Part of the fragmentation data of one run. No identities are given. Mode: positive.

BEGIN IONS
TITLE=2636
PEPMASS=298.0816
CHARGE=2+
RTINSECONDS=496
300.061 100
284.030 18
282.050 9
END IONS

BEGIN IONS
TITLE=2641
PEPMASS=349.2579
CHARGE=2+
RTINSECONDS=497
149.023 100
57.070 49
85.101 25
END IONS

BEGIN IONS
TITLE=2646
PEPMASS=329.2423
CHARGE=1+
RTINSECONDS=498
329.241 100
98.984 75
123.041 10
164.920 10
255.119 9
197.078 7
181.083 7
174.992 6
151.954 5
113.019 5
189.159 5
88.026 5
97.976 5
END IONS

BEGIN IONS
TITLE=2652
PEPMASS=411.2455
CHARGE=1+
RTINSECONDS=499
329.242 100
104.992 25
62.982 5
END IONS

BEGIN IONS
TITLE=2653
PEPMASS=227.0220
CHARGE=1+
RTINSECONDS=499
62.982 100
123.080 50
121.102 41
169.085 29
69.962 21
139.022 17
END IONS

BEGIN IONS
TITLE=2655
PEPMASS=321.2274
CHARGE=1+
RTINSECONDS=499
98.984 100
52.918 45
104.992 42
71.881 37
88.977 37
191.099 37
97.007 36
121.156 34
END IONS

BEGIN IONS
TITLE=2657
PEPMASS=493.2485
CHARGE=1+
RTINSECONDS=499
329.242 100
104.992 52
171.013 10
476.398 6
240.944 5
328.957 5
123.041 5
369.161 5
241.998 5
205.096 4
108.923 4
163.793 4
END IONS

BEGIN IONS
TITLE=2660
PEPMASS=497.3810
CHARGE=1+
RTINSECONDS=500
270.211 100
457.094 78
172.926 71
127.042 69
178.172 69
190.968 68
END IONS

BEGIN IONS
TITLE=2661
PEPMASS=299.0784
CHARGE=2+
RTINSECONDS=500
301.059 100
285.027 19
283.048 11
END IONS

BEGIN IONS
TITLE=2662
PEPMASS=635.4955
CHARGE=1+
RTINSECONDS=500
329.242 100
END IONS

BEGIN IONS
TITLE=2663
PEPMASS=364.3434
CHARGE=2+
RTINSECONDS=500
121.101 100
135.117 82
254.286 75
272.296 60
57.070 51
203.052 47
81.070 44
95.085 41
346.332 39
149.023 39
107.086 38
149.132 37
93.070 36
67.054 30
271.289 30
164.920 28
136.122 28
79.054 26
109.101 25
122.107 25
96.092 24
97.065 23
70.076 23
111.081 19
82.076 19
57.034 19
187.420 19
72.089 17
END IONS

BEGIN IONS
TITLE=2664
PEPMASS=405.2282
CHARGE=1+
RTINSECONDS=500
171.014 100
187.009 30
164.920 27
405.224 17
91.992 16
346.368 13
350.854 11
278.966 11
156.999 10
194.790 9
80.894 9
126.053 9
114.130 8
END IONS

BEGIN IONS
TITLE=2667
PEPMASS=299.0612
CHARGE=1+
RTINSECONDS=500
285.028 100
283.049 50
299.061 32
91.057 16
268.995 13
73.046 11
95.085 8
164.920 8
267.020 6
134.157 6
114.040 6
256.091 6
115.022 5
121.139 5
73.960 5
56.040 5
END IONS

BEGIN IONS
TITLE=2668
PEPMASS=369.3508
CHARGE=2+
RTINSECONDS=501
369.350 100
147.117 65
161.132 60
109.101 47
135.117 47
62.982 46
95.085 41
81.070 37
175.148 34
149.132 31
123.117 30
324.324 20
215.179 19
189.164 18
163.147 18
83.085 17
71.085 16
119.085 15
201.164 15
107.085 15
97.101 15
105.069 15
257.225 14
259.242 14
69.070 13
111.117 13
133.101 13
121.101 12
END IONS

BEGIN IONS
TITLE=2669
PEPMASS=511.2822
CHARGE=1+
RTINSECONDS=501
142.938 100
271.927 5
END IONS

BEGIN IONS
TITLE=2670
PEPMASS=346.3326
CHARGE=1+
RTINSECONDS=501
346.336 100
121.101 35
81.070 33
95.085 30
97.100 25
327.069 23
83.085 23
68.060 19
224.965 18
118.904 17
54.016 17
END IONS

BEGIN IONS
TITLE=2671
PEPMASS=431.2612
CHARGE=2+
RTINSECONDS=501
98.984 100
74.096 42
75.000 13
312.296 11
208.952 10
170.071 8
386.283 8
393.607 8
355.208 7
185.992 7
140.958 7
65.434 6
64.475 5
50.726 5
END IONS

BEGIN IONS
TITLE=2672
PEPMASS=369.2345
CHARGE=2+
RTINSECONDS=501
161.132 100
147.116 90
62.982 74
95.085 72
135.116 70
109.101 68
81.070 41
175.148 39
123.116 28
149.132 27
83.085 27
133.101 26
121.101 25
215.179 25
243.210 24
259.241 20
324.326 20
97.101 20
69.070 19
201.163 19
257.226 19
93.070 18
189.163 18
203.179 18
287.272 17
107.085 15
71.085 15
105.070 14
END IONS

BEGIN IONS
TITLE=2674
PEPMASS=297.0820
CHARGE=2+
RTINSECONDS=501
299.061 100
283.030 19
281.050 9
END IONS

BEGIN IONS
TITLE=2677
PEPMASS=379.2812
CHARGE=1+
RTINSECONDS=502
379.279 100
164.920 15
195.160 15
93.070 13
59.918 13
50.023 11
END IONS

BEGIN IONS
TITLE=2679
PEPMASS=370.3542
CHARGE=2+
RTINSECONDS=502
370.355 100
162.135 30
135.117 29
161.132 29
147.117 26
109.101 26
148.119 24
81.070 24
95.085 24
62.982 17
260.245 15
123.117 15
137.892 15
126.425 15
96.089 14
356.024 14
301.510 13
133.102 13
104.725 13
165.622 13
93.916 13
83.085 13
94.423 12
77.487 12
299.872 12
175.146 12
272.687 12
172.119 11
END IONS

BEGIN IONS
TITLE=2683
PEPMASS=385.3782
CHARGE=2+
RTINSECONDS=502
324.325 100
385.379 4
END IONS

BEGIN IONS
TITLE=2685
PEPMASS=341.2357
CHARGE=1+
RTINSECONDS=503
299.061 100
296.295 78
164.921 57
71.085 56
209.078 51
174.990 47
57.070 38
219.272 36
183.061 36
60.000 34
END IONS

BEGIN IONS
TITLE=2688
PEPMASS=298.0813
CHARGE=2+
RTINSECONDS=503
300.061 100
284.030 19
282.051 9
END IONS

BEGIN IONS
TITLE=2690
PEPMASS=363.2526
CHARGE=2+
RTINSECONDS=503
149.023 100
57.070 91
104.992 9
167.033 7
214.804 7
215.202 5
65.489 5
100.591 5
94.071 5
71.784 5
73.227 5
53.723 5
58.844 4
56.837 4
END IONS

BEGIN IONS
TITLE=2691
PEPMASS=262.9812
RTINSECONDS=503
262.982 100
245.227 99
239.491 70
260.019 59
END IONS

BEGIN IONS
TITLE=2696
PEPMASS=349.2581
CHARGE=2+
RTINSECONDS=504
149.023 100
57.070 28
85.101 13
END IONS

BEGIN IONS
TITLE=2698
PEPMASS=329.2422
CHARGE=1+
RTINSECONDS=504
329.242 100
98.984 13
197.079 3
255.120 2
91.997 2
178.885 1
123.041 1
82.078 1
END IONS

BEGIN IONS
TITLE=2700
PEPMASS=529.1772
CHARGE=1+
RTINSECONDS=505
164.920 100
64.977 72
476.681 56
57.070 48
86.871 45
91.976 41
END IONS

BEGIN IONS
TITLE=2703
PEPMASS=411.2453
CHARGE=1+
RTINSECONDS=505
329.242 100
104.992 29
62.982 6
END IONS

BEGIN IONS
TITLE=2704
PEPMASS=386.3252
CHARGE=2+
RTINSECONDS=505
325.328 100
386.325 26
324.325 12
END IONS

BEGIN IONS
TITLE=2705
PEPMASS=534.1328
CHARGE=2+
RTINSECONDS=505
91.992 100
306.920 88
492.881 70
263.145 65
471.650 55
442.529 55
394.868 55
184.436 54
109.133 53
131.311 53
70.596 51
110.616 51
60.870 50
102.690 45
51.471 44
67.527 44
60.337 41
END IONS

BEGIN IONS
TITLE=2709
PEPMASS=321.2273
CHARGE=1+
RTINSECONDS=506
98.984 100
178.894 49
144.184 49
250.826 48
224.174 46
285.263 44
END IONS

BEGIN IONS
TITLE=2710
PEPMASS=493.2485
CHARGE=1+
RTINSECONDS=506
329.241 100
104.992 41
171.013 20
476.401 14
393.116 10
89.879 8
77.081 8
84.090 7
116.925 7
END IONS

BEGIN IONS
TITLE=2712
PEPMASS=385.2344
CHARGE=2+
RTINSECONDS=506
324.325 100
385.234 8
END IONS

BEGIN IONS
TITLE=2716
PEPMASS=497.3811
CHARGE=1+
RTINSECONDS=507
198.185 100
308.294 82
497.379 36
479.456 29
215.212 28
197.200 26
307.311 21
325.318 21
302.358 15
79.917 14
89.043 14
55.947 12
END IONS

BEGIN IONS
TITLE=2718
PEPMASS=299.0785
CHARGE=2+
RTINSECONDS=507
301.058 100
285.028 19
283.048 9
END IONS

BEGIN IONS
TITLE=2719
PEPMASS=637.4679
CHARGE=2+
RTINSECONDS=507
89.059 100
133.086 65
581.242 28
1201.797 26
525.187 25
177.112 23
165.032 22
390.398 20
118.612 19
END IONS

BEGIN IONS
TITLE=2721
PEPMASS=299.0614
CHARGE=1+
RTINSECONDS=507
285.027 100
299.062 61
283.048 57
268.996 18
91.057 16
164.921 13
227.040 10
91.998 9
267.017 9
270.728 8
73.047 8
277.210 8
245.781 8
64.892 7
55.985 6
51.067 6
65.948 6
END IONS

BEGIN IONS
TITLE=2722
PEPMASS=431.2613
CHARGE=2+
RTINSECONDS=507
98.984 100
208.952 12
431.260 12
74.999 9
368.657 9
88.830 7
86.651 7
78.582 7
68.819 7
92.926 7
86.758 7
63.030 6
58.434 6
END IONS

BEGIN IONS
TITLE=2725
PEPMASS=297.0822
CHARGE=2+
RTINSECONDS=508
299.061 100
283.030 19
281.050 9
END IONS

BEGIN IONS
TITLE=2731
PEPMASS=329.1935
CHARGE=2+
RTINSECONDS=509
98.984 100
255.120 18
164.920 16
123.042 12
181.082 10
174.992 9
129.018 9
215.321 9
268.588 9
79.332 7
206.527 7
53.818 7
54.992 7
59.083 6
88.950 6
57.429 6
54.741 5
END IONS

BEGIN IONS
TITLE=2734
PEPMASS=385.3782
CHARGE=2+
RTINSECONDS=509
324.325 100
287.126 9
385.376 4
END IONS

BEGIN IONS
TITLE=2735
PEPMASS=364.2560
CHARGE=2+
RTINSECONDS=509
57.070 100
149.023 98
150.027 66
58.073 22
167.034 8
164.919 8
203.051 7
168.442 5
306.850 5
166.338 5
111.515 5
109.665 5
84.139 5
121.101 5
77.880 4
64.732 4
74.821 4
111.885 4
END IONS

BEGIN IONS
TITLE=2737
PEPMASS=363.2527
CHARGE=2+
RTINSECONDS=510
149.023 100
57.070 84
167.034 8
END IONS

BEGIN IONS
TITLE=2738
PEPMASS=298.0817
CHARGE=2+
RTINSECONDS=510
300.061 100
284.030 20
282.051 10
END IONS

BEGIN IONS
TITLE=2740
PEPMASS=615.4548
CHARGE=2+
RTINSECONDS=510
89.059 100
133.086 45
87.044 33
177.111 26
1154.081 26
1193.466 25
715.618 25
356.739 23
174.263 21
356.392 21
183.807 20
102.068 20
155.129 20
176.284 19
157.178 19
114.757 19
112.802 18
197.720 18
END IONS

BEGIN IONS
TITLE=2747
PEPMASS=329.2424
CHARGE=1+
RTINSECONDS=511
329.242 100
98.984 96
164.920 14
174.993 10
123.041 9
183.062 8
255.120 8
192.839 6
194.213 6
65.936 5
END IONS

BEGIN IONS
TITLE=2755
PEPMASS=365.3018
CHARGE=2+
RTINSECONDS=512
203.052 100
185.042 44
365.302 6
END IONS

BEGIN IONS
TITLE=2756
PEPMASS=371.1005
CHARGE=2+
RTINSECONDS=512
91.057 100
285.009 95
73.047 56
355.067 28
268.263 15
268.978 15
299.062 13
101.060 10
303.019 7
129.055 7
221.695 6
240.918 6
103.413 6
111.044 6
81.845 5
267.000 5
70.964 5
192.961 5
249.163 5
131.834 5
80.317 5
62.739 5
65.097 5
81.887 5
54.014 4
END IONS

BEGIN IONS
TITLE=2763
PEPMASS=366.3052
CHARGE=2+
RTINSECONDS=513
203.052 100
204.056 88
366.304 68
185.042 38
186.045 36
164.920 8
91.992 8
121.173 6
89.123 5
164.377 5
60.497 5
70.792 5
60.379 4
END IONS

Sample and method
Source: Homo sapiens
Instrument: Thermo Q Exactive Orbitrap
Treatment: 13C3 serine tracer
Method: reversed phase C18, positive mode
Strain: A549
Genotype: wild type
Time: 24 hours
Material: lung cancer cells
Study: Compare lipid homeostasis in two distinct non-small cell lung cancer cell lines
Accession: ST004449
